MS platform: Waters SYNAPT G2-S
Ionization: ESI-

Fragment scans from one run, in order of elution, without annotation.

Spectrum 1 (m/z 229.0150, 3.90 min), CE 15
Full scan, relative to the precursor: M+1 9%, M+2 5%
strong (>30%): 134.037
medium (5-30%): 225.083 171.104 161.969 149.058 135.040 125.096 123.081 111.041 89.003 80.962 72.058
weak (<5%): 196.902 169.122

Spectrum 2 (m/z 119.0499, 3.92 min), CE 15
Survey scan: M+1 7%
strong (>30%): 108.015

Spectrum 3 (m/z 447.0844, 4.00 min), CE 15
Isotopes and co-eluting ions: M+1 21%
strong (>30%): 271.058 151.002
medium (5-30%): 272.090 272.061 271.091 248.102 135.044 119.050 113.024 107.013
weak (<5%): 273.065 272.056 107.049 85.030

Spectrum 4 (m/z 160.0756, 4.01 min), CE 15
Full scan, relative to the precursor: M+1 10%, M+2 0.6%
strong (>30%): 160.075 133.030 69.244

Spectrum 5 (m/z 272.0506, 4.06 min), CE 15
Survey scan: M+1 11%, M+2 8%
strong (>30%): 193.087 178.064 137.059
medium (5-30%): 232.144 215.067 206.895 169.098 161.084 150.090 149.021 136.063 136.052 135.044 71.015

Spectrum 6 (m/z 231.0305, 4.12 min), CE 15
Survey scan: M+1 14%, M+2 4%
strong (>30%): 151.075
medium (5-30%): 152.079 109.064 107.087
weak (<5%): 122.038

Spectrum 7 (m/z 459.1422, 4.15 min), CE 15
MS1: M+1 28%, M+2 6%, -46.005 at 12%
strong (>30%): 439.988 413.211 385.146 328.875 283.096 243.067 194.125 151.001 131.036 122.039 113.024 85.034 85.029 71.013

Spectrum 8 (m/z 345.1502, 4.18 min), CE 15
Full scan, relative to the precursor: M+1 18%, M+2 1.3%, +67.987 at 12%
strong (>30%): 345.151
weak (<5%): 327.137 319.054 221.280 218.160 198.833 167.108 154.060 149.060 142.836 137.098 114.987 112.015 85.029

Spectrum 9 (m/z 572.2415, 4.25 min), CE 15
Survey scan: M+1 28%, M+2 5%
strong (>30%): 572.241
medium (5-30%): 96.960
weak (<5%): 557.167 529.126 525.225 515.863 331.109 313.063 302.062 301.071 301.064 234.089 209.078 178.951

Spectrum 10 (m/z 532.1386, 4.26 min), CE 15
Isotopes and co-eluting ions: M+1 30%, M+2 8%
strong (>30%): 356.112 276.157
medium (5-30%): 532.139 452.187 358.106 357.116 277.162
weak (<5%): 453.188 135.045 113.024

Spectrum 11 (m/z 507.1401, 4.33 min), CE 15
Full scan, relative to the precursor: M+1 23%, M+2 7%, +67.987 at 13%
strong (>30%): 507.138 331.114 316.089 301.065 234.091 195.113
medium (5-30%): 507.145 317.091 300.058 249.112 234.085 113.023 103.004 101.942

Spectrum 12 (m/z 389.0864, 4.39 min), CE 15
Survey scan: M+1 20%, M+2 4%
strong (>30%): 389.086 235.096 195.065 180.042 167.034 165.017
medium (5-30%): 265.142 250.121 250.115 218.093 181.048 179.107 166.023 137.024

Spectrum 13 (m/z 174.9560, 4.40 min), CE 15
strong (>30%): 130.965

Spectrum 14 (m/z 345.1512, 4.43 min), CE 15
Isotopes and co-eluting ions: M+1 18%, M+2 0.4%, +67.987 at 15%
strong (>30%): 345.153
medium (5-30%): 334.406 328.666 291.033 279.820 269.133 217.937 194.999 163.956 152.016 137.061 104.068 87.999 50.899

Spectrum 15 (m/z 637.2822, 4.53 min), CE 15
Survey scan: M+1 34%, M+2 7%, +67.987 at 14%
strong (>30%): 637.283 345.151 269.148
medium (5-30%): 346.154 270.151 251.137 225.160 207.149 145.061 127.051
weak (<5%): 113.024 85.029

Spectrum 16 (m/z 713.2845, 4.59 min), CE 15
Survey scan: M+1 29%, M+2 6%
strong (>30%): 713.285 345.151
medium (5-30%): 346.154
weak (<5%): 113.024

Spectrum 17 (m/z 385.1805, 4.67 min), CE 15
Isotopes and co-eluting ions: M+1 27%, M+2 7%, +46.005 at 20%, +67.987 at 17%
strong (>30%): 385.186 385.176 259.181 98.956 96.960
medium (5-30%): 325.843 291.049 274.053 258.996 243.876 216.174 211.133 209.120 113.026

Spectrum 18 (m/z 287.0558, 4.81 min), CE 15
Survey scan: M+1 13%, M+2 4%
strong (>30%): 207.102
medium (5-30%): 208.105 122.036
weak (<5%): 287.057 209.118

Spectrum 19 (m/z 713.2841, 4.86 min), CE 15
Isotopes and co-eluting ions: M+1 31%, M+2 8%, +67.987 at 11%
strong (>30%): 713.284 345.151
medium (5-30%): 346.154
weak (<5%): 113.025

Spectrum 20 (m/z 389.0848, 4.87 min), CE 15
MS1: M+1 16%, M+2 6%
strong (>30%): 389.085 235.095 180.042 167.034
medium (5-30%): 345.149 307.115 263.126 250.117 248.103 233.079 218.096 218.056 166.026 137.024

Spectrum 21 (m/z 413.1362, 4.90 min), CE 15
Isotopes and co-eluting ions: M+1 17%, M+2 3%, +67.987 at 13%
strong (>30%): 345.150
medium (5-30%): 346.155
weak (<5%): 347.157 113.024 85.028

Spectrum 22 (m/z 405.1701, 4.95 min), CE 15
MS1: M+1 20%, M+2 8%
strong (>30%): 405.170 338.069 315.045 271.027 258.107 241.060 227.882 208.073 203.001 192.039 186.118 159.042 140.113 85.030

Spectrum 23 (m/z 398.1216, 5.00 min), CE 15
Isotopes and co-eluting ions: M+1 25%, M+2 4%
strong (>30%): 398.123 318.168
medium (5-30%): 319.171 217.086 161.061 148.052
weak (<5%): 147.046

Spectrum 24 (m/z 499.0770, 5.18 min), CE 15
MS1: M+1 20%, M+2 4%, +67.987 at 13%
strong (>30%): 499.077 323.049 308.026 301.069
medium (5-30%): 324.053 302.072 286.045 285.036 265.009 222.999 199.039 164.011 151.003 107.013

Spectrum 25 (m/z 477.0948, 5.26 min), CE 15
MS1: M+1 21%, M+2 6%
strong (>30%): 301.067
medium (5-30%): 477.094 302.072 286.043 257.079 242.055 241.047 201.018 200.046 199.038 164.011 151.003 113.024 85.029

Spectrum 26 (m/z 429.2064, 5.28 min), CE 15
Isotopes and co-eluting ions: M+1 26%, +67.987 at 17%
strong (>30%): 429.205 113.023
medium (5-30%): 326.070 292.051 265.816 255.159 253.182 251.169 239.769 181.121 167.034 108.047 96.962 75.008

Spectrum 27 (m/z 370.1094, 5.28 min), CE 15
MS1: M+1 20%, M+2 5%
strong (>30%): 147.081
medium (5-30%): 306.134 302.076 292.150 289.120 267.156 257.791 247.817 218.864 218.056 194.078 145.076 140.914 130.965

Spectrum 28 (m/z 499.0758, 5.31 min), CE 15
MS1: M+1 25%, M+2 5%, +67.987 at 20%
strong (>30%): 499.076 323.049 308.023 301.067
medium (5-30%): 442.214 359.928 324.053 320.164 308.031 302.070 242.057 227.034 174.033 151.002

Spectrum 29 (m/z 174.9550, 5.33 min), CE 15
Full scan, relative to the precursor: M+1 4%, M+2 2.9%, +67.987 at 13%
strong (>30%): 159.891

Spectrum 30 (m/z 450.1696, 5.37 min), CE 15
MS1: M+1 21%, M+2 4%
strong (>30%): 274.143
medium (5-30%): 450.168 405.146 403.849 372.398 357.324 323.285 314.355 275.142 273.125 263.971 252.861 148.053 112.985

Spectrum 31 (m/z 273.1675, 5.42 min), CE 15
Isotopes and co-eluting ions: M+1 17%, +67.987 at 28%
strong (>30%): 184.877 111.080 106.982 97.066 59.982
medium (5-30%): 201.093 183.088 179.065 173.097 165.126 160.047 159.042 119.012 79.958

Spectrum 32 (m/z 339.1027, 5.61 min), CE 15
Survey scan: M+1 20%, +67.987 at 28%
strong (>30%): 148.052
medium (5-30%): 163.076 149.056
weak (<5%): 147.044 113.023 85.030

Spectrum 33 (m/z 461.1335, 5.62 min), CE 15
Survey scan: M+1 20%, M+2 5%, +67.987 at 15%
strong (>30%): 461.133 149.060
medium (5-30%): 285.107 218.128
weak (<5%): 401.116 325.101 286.110 284.101 270.084 262.120 150.063 121.065 113.022 85.029

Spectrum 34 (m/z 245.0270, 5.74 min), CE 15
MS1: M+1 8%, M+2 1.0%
strong (>30%): 149.055 148.053
medium (5-30%): 164.077 163.076 150.059
weak (<5%): 216.069 149.999 141.039 122.033 121.055

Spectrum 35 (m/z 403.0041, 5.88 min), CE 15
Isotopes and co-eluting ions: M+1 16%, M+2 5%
strong (>30%): 403.004 323.050 308.027 151.004
medium (5-30%): 324.053 309.030 299.053 286.041 285.037 265.009 222.999 152.008 107.014
weak (<5%): 199.038

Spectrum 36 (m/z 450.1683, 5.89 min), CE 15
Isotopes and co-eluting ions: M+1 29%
strong (>30%): 404.007 403.004 324.053 323.051
medium (5-30%): 405.009 381.017 370.197 309.032 308.025 276.159 273.207 261.796 152.009 151.003

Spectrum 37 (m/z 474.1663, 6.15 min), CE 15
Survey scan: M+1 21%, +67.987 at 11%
strong (>30%): 474.164 409.179 327.083 301.201 297.037 276.157
medium (5-30%): 312.066 298.042 283.189 277.161 269.042 233.119 183.100 85.030

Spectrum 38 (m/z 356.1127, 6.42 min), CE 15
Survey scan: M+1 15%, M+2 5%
strong (>30%): 356.113 276.158
medium (5-30%): 277.161 135.045

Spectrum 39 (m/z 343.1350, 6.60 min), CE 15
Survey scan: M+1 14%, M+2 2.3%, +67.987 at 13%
strong (>30%): 167.107
medium (5-30%): 168.110 113.025 85.029
weak (<5%): 99.009

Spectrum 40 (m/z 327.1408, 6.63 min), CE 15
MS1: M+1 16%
strong (>30%): 292.100 203.145
medium (5-30%): 311.076 290.108 284.030 281.178 269.150 265.768 247.094 229.051 204.145 200.879 183.116 177.054

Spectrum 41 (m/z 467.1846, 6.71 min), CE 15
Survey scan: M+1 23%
strong (>30%): 295.223 293.137 292.162 291.158 247.170 232.145 113.024 85.029
medium (5-30%): 450.192 436.265 428.095 294.138 145.122 121.031

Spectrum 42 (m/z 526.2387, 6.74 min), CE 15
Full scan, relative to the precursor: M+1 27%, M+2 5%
strong (>30%): 526.240 447.288 446.284
medium (5-30%): 448.292
weak (<5%): 402.295 96.960

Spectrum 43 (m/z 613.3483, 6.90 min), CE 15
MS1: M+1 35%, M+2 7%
strong (>30%): 613.348
weak (<5%): 595.338 495.321 113.025 85.030 75.009

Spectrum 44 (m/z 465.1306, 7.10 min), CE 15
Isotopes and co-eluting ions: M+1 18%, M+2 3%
strong (>30%): 447.233 347.219 287.199 245.114 113.025 85.030 75.009
medium (5-30%): 405.223

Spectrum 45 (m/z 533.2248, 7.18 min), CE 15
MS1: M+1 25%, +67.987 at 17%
strong (>30%): 466.245 465.238
medium (5-30%): 533.228 503.319 491.189 327.138 292.193 174.977 113.024
weak (<5%): 404.052 402.287 359.269 291.191 223.129

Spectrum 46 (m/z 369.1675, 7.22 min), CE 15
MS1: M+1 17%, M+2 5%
strong (>30%): 369.167
medium (5-30%): 96.960
weak (<5%): 98.955

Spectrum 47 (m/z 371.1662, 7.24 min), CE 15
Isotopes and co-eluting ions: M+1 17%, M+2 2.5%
strong (>30%): 371.164
medium (5-30%): 98.955 96.960
weak (<5%): 352.291 340.351 328.126 327.251 295.841 260.133 258.128 157.820 147.944 101.098 100.956

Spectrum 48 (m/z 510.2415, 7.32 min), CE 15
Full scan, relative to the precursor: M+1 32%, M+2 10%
strong (>30%): 510.243 446.283
medium (5-30%): 430.289
weak (<5%): 402.295 96.960

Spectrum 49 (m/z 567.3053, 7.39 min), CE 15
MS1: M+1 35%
strong (>30%): 567.305
medium (5-30%): 391.278
weak (<5%): 549.301 523.310 506.312 505.304 466.790 433.296 394.251 393.284 392.281 335.079 113.024 95.013

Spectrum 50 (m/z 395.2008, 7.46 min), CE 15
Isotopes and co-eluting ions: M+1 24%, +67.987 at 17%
strong (>30%): 395.202
weak (<5%): 387.061 369.913 346.252 271.132 219.136 151.148 113.025 99.011 96.961 85.029 75.011 75.007 73.997

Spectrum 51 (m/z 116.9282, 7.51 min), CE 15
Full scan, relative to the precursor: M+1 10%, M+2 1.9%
strong (>30%): 116.926 99.925
medium (5-30%): 100.114 99.930 83.929

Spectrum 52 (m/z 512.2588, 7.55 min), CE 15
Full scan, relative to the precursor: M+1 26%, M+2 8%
strong (>30%): 512.258 433.307 432.304
medium (5-30%): 388.315
weak (<5%): 434.310

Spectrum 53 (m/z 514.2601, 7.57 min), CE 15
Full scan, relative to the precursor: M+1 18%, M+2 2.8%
strong (>30%): 514.260 434.309 433.307 432.305
medium (5-30%): 74.024
weak (<5%): 435.319 390.322 389.315 341.266 235.090

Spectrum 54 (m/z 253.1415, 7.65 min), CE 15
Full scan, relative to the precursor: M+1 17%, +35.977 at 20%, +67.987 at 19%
strong (>30%): 194.093 187.136 182.043 179.141 116.928

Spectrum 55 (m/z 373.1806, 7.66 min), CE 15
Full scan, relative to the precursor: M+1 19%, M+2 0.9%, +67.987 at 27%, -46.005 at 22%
strong (>30%): 347.866 340.807 332.232 300.196 263.989 260.124 252.076 238.836 228.869 197.154 170.892 150.914 149.068 118.898

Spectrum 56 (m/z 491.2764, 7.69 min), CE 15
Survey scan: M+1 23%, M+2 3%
strong (>30%): 491.277 315.250
medium (5-30%): 316.259 316.249 298.240 297.237
weak (<5%): 463.268 463.042 425.245 393.256 380.099 260.011 198.176 126.949

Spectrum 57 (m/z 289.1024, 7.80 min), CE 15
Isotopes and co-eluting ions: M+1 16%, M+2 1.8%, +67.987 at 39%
strong (>30%): 96.960
medium (5-30%): 248.044 241.886 207.899 126.004 98.956 97.030 86.003 79.960

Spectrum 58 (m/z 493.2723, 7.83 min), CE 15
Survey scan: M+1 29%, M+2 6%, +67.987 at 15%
strong (>30%): 493.271
weak (<5%): 476.266 475.258 434.098 433.106 394.356 375.254 370.305 261.930 216.269 113.023 99.010 85.029 75.009

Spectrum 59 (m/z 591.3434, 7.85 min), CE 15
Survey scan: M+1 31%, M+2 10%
strong (>30%): 591.342 499.758 479.193 447.699 434.694 431.987 419.276 390.920 343.809 326.774 297.875 154.946 145.067 71.014

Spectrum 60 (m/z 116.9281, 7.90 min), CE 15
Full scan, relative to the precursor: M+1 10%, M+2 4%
strong (>30%): 116.927 99.925
medium (5-30%): 101.964
